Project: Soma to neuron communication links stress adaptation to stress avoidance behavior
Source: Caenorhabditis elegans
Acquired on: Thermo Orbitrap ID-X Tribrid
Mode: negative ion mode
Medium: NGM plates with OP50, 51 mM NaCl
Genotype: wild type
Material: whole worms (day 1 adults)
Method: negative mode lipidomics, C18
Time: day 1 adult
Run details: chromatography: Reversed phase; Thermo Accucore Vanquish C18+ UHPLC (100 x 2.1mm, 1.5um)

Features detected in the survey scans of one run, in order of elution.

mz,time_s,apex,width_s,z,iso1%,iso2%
643.552,628,1.3e5,6,1,53,-
849.620,628,1.2e5,6,1,61,-
764.544,628,9.4e4,8,-,-,-
561.328,628,6.1e4,100,-,-,-
787.630,629,5.4e5,8,1,54,15
728.523,629,2.5e5,9,1,40,-
700.324,631,2.7e5,14,1,34,-
598.305,631,1.8e5,8,1,39,-
573.291,631,5.2e4,9,-,-,-
766.539,632,5.0e5,9,1,57,12
742.539,632,8.8e4,12,-,-,-
391.233,632,5.2e4,110,-,-,-
735.497,634,1.6e5,11,-,-,-
421.330,634,1.2e5,9,-,-,-
573.473,634,8.8e4,8,-,-,-
453.395,634,6.3e4,6,-,-,-
499.473,635,3.1e5,9,1,38,-
776.523,635,3.0e5,11,1,43,-
910.578,637,1.7e5,15,1,49,-
726.507,637,1.5e5,11,-,-,-
814.559,637,1.3e5,11,1,69,-
410.364,640,4.8e5,9,1,27,-
885.549,640,1.4e5,8,1,74,-
657.531,640,1.1e5,8,-,-,-
795.646,640,9.9e4,8,-,-,-
501.234,640,6.8e4,111,-,-,-
300.153,640,5.6e4,154,-,-,-
872.562,641,5.2e4,14,-,-,-
754.539,643,2.8e5,12,1,44,-
743.486,643,1.3e5,14,1,42,-
798.528,643,1.3e5,9,1,49,-
782.533,643,7.6e4,15,-,-,-
360.174,643,6.8e4,362,-,-,-
707.489,645,2.9e5,9,1,46,-
455.228,645,6.5e4,33,-,-,-
737.512,646,2.1e5,9,-,-,-
662.476,646,1.5e5,9,1,36,-
747.518,648,2.8e5,11,1,44,36
744.518,648,2.2e5,12,1,46,-
820.511,648,1.0e5,6,-,-,-
1496.069,648,8.3e4,8,-,-,-
367.249,648,6.3e4,270,-,-,-
478.237,648,5.5e4,12,-,-,-
664.397,648,5.2e4,6,-,-,-
770.533,649,3.5e5,9,1,48,-
898.578,649,1.4e5,8,1,48,-
456.405,649,1.1e5,8,-,-,-
431.265,651,7.0e4,300,-,-,-
380.353,652,1.4e5,8,-,-,-
600.521,652,1.4e5,6,-,-,-
836.543,652,1.1e5,9,1,45,-
850.595,652,6.9e4,8,-,-,-
778.560,652,6.6e4,11,-,-,-
714.509,654,1.1e5,8,-,-,-
784.549,654,8.1e4,20,-,-,-
443.301,654,5.8e4,105,-,-,-
605.318,654,5.4e4,24,-,-,-
832.510,655,2.7e5,9,1,47,-
501.307,655,9.5e4,183,-,-,-
561.292,655,8.5e4,149,-,-,-
474.286,655,5.2e4,56,-,-,-
543.281,655,5.2e4,81,-,-,-
840.575,657,5.2e5,9,1,48,15
682.282,657,5.9e4,6,-,-,-
598.505,658,1.2e5,9,-,-,-
357.264,658,6.4e4,425,-,-,-
473.203,658,5.3e4,41,-,-,-
700.324,660,3.6e5,14,1,28,-
425.400,660,2.2e5,11,1,38,-
824.544,660,1.4e5,9,1,51,-
651.252,660,9.3e4,12,1,44,-
744.555,661,6.8e4,9,-,-,-
462.242,661,5.4e4,90,-,-,-
778.539,663,3.1e5,8,1,50,-
716.523,663,3.0e5,9,1,34,-
804.554,664,2.3e5,8,1,64,-
881.566,664,6.1e4,9,-,-,-
699.496,666,3.6e5,9,-,-,-
864.575,666,2.2e5,11,1,61,-
960.593,667,1.9e5,15,1,67,22
664.396,669,3.2e5,9,1,38,-
657.473,669,2.5e5,9,1,44,-
812.544,670,1.9e5,11,1,52,-
662.476,672,4.7e5,8,1,36,-
720.497,672,7.8e4,8,-,-,-
481.426,672,7.7e4,9,-,-,-
744.518,672,5.6e4,12,-,-,-
657.531,672,5.4e4,6,-,-,-
936.593,673,1.5e5,8,1,49,-
503.286,673,1.2e5,250,-,-,-
898.577,673,9.8e4,6,-,-,-
829.579,675,2.1e5,17,-,-,-
836.543,675,1.1e5,11,1,61,-
742.539,676,4.2e5,11,1,46,-
778.560,676,4.0e5,9,1,52,-
683.489,676,2.0e5,11,1,61,-
775.596,676,1.8e5,11,1,50,-
832.510,676,6.4e4,9,-,-,-
796.549,676,6.3e4,11,-,-,-
746.513,678,4.6e5,9,1,50,17
